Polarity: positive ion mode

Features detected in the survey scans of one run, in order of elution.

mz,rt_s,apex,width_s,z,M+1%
139.976,297,1.1e1,4,-,-
207.062,298,2.0e1,3,-,-
186.955,298,2.7e1,6,-,-
110.009,298,8.1e0,3,-,-
700.201,299,8.2e1,3,-,-
991.251,299,3.1e1,3,-,-
594.265,300,8.3e1,7,-,-
111.022,300,5.3e1,8,-,-
100.507,300,1.1e1,5,-,-
141.963,301,4.8e1,12,-,-
515.186,301,3.6e1,4,-,-
692.129,301,1.8e1,4,-,-
655.183,302,7.1e1,2,-,-
331.085,302,4.6e1,5,-,-
642.217,303,7.6e1,4,-,-
741.521,303,8.0e0,4,-,-
589.183,304,3.6e1,3,-,-
341.135,304,1.8e1,4,-,-
169.978,305,1.8e1,3,-,-
158.963,305,1.1e2,4,-,-
186.963,305,4.1e1,5,-,-
113.966,306,6.0e1,14,-,-
110.014,306,1.6e1,6,-,-
358.268,306,1.2e1,5,-,-
571.185,308,1.3e1,3,-,-
115.963,308,1.8e1,4,-,-
317.031,309,1.1e2,4,-,-
111.021,309,5.2e1,9,-,-
186.959,309,3.7e1,5,-,-
143.961,310,1.0e1,5,-,-
141.958,311,4.5e1,4,-,-
655.180,312,5.1e1,4,-,-
159.969,312,1.1e1,5,-,-
833.208,313,8.1e0,3,-,-
550.241,314,5.0e1,4,-,-
770.168,314,6.1e1,3,-,-
130.969,314,5.5e1,4,-,-
154.996,314,2.0e1,2,-,-
786.192,315,7.9e1,4,-,-
875.193,316,5.5e1,3,-,-
858.174,316,4.3e1,3,-,-
115.967,316,1.5e1,5,-,-
1532.278,317,3.7e1,4,-,-
989.243,317,3.5e1,4,-,-
899.148,317,1.2e1,4,-,-
588.091,318,8.6e1,5,-,-
515.125,318,3.1e1,5,-,-
141.962,320,4.1e1,6,-,-
191.149,321,7.7e1,5,-,-
209.157,321,3.1e1,3,-,-
133.106,321,7.1e1,3,-,-
469.051,321,3.0e1,7,-,-
827.192,321,1.3e1,4,-,-
114.968,321,1.0e1,4,-,-
169.982,322,1.9e1,9,-,-
817.197,322,3.3e1,5,-,-
110.022,323,2.1e1,4,-,-
520.230,324,7.2e1,7,-,-
113.963,324,5.2e1,9,-,-
111.020,325,6.8e1,14,-,-
128.954,325,5.7e1,15,-,-
110.017,325,2.2e1,6,-,-
115.964,326,1.7e1,3,-,-
149.031,327,2.9e1,4,-,-
130.969,327,6.9e1,20,-,-
145.931,327,1.4e1,7,-,-
159.970,327,1.2e1,7,-,-
661.183,328,1.7e1,4,-,-
171.999,329,1.1e1,3,-,-
834.210,330,2.3e1,4,-,-
128.952,330,6.4e1,7,-,-
754.258,331,9.8e1,4,-,-
711.194,331,4.2e1,4,-,-
795.176,331,8.1e0,5,-,-
755.251,332,4.1e1,4,-,-
186.958,332,3.9e1,5,-,-
112.014,332,2.9e1,6,-,-
143.964,332,1.4e1,10,-,-
141.965,333,5.1e1,7,-,-
111.981,333,2.8e1,5,-,-
115.961,334,1.7e1,8,-,-
799.211,334,1.1e1,4,-,-
835.275,334,6.0e1,5,-,-
100.509,335,1.4e1,8,-,-
171.986,335,1.4e1,4,-,-
794.208,335,6.9e0,5,-,-
186.958,338,4.8e1,4,-,-
493.141,338,6.3e1,4,-,-
599.295,339,7.3e1,4,1,37
720.225,339,6.1e1,4,-,-
563.288,339,4.4e1,3,-,-
112.020,339,2.6e1,5,-,-
141.966,341,5.6e1,7,-,-
110.017,341,1.7e1,3,-,-
112.957,341,1.2e1,4,-,-
739.198,341,3.3e1,4,-,-
115.969,341,2.1e1,5,-,-
493.136,342,5.6e1,4,-,-
128.956,342,6.9e1,14,-,-
130.968,343,6.1e1,4,-,-
